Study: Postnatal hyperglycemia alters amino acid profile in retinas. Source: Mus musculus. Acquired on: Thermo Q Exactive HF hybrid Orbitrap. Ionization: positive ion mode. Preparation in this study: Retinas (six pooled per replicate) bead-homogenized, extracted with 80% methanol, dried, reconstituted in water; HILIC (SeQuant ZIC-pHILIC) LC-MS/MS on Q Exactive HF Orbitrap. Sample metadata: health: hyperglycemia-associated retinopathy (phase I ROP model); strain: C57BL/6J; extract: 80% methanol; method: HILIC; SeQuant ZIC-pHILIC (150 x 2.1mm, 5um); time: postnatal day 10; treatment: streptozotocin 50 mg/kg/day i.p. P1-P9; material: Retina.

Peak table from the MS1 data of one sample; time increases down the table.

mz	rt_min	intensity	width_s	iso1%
628.3240	11.87	1.1e5	14	-
339.1422	11.87	9.5e4	17	-
162.1127	11.87	9.4e4	16	-
145.0971	11.87	9.3e4	12	-
184.2093	11.89	3.3e5	15	-
395.1608	11.89	2.6e5	18	-
134.0726	11.89	2.5e5	6	-
249.0535	11.89	2.5e5	17	-
643.6522	11.89	1.8e5	10	-
222.0286	11.89	8.9e4	9	-
410.1796	11.92	4.3e5	10	14
86.0752	11.92	4.3e5	21	-
339.0923	11.92	2.0e5	9	-
95.0610	11.92	1.1e5	151	-
152.0142	11.92	8.9e4	10	-
70.0375	11.92	8.8e4	23	-
230.1398	11.92	7.9e4	162	-
356.0865	11.92	7.7e4	9	-
214.0990	11.92	6.1e4	30	-
100.0761	11.92	5.8e4	9	-
259.0589	11.94	1.7e5	12	-
351.1095	11.94	1.3e5	14	-
378.0686	11.94	1.1e5	7	-
421.1107	11.94	9.0e4	13	-
249.0953	11.94	7.2e4	7	-
284.0321	11.94	7.1e4	15	-
316.1613	11.94	6.4e4	9	-
226.1948	11.94	4.5e4	16	-
98.0606	11.96	1.9e5	16	-
271.1032	11.96	1.8e5	13	-
163.0710	11.96	1.5e5	12	-
266.1229	11.96	1.3e5	15	-
436.0739	11.96	8.4e4	9	-
153.0460	11.96	8.3e4	13	-
135.0417	11.96	8.0e4	12	-
317.1105	11.96	6.5e4	5	-
361.0742	11.96	5.3e4	9	-
134.0161	11.99	3.1e5	12	-
306.0581	11.99	2.9e5	9	-
301.1267	11.99	2.3e5	13	-
